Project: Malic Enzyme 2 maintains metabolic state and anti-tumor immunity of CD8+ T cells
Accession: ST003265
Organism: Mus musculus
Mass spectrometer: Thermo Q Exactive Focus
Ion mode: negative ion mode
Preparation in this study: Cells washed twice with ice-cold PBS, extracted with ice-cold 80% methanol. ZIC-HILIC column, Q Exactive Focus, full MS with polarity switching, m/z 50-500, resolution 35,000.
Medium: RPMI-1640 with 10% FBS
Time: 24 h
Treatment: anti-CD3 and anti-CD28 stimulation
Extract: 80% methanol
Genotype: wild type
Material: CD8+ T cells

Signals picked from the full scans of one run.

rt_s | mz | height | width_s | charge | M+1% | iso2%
1542 | 370.869 | 9.3e5 | 8 | 1 | 25 | 19
1542 | 379.253 | 6.4e5 | 8 | - | - | -
1542 | 222.031 | 4.3e5 | 41 | - | - | -
1542 | 272.895 | 3.7e5 | 5 | - | - | -
1542 | 338.965 | 3.5e5 | 16 | - | - | -
1542 | 485.280 | 3.2e5 | 9 | - | - | -
1542 | 392.851 | 3.0e5 | 11 | - | - | -
1542 | 358.975 | 2.9e5 | 7 | - | - | -
1542 | 274.972 | 2.2e5 | 9 | - | - | -
1542 | 268.998 | 1.9e5 | 40 | - | - | -
1542 | 179.984 | 1.9e5 | 39 | - | - | -
1542 | 273.092 | 1.8e5 | 9 | - | - | -
1542 | 274.881 | 1.4e5 | 14 | - | - | -
1542 | 470.829 | 1.3e5 | 13 | - | - | -
1543 | 178.984 | 1.6e6 | 16 | - | - | -
1543 | 197.994 | 1.3e6 | 41 | - | - | -
1543 | 299.008 | 4.3e5 | 22 | - | - | -
1543 | 356.921 | 3.2e5 | 16 | - | - | -
1543 | 335.938 | 2.9e5 | 12 | - | - | -
1543 | 280.998 | 2.6e5 | 6 | - | - | -
1543 | 416.888 | 2.4e5 | 15 | - | - | -
1543 | 295.130 | 1.8e5 | 17 | - | - | -
1543 | 430.836 | 1.4e5 | 12 | - | - | -
1543 | 398.932 | 1.4e5 | 13 | - | - | -
1543 | 380.957 | 1.3e5 | 24 | - | - | -
1544 | 95.980 | 1.5e6 | 32 | - | - | -
1544 | 120.017 | 9.9e5 | 50 | - | - | -
1544 | 254.907 | 2.9e5 | 32 | - | - | -
1544 | 278.943 | 2.3e5 | 22 | - | - | -
1544 | 83.036 | 1.4e5 | 40 | - | - | -
1544 | 315.928 | 1.4e5 | 25 | - | - | -
1544 | 351.112 | 1.4e5 | 30 | - | - | -
1546 | 159.010 | 8.5e5 | 33 | - | - | -
1554 | 106.041 | 1.7e6 | 4 | - | - | -
1554 | 89.025 | 1.3e6 | 6 | - | - | -
1556 | 159.010 | 9.3e5 | 6 | - | - | -
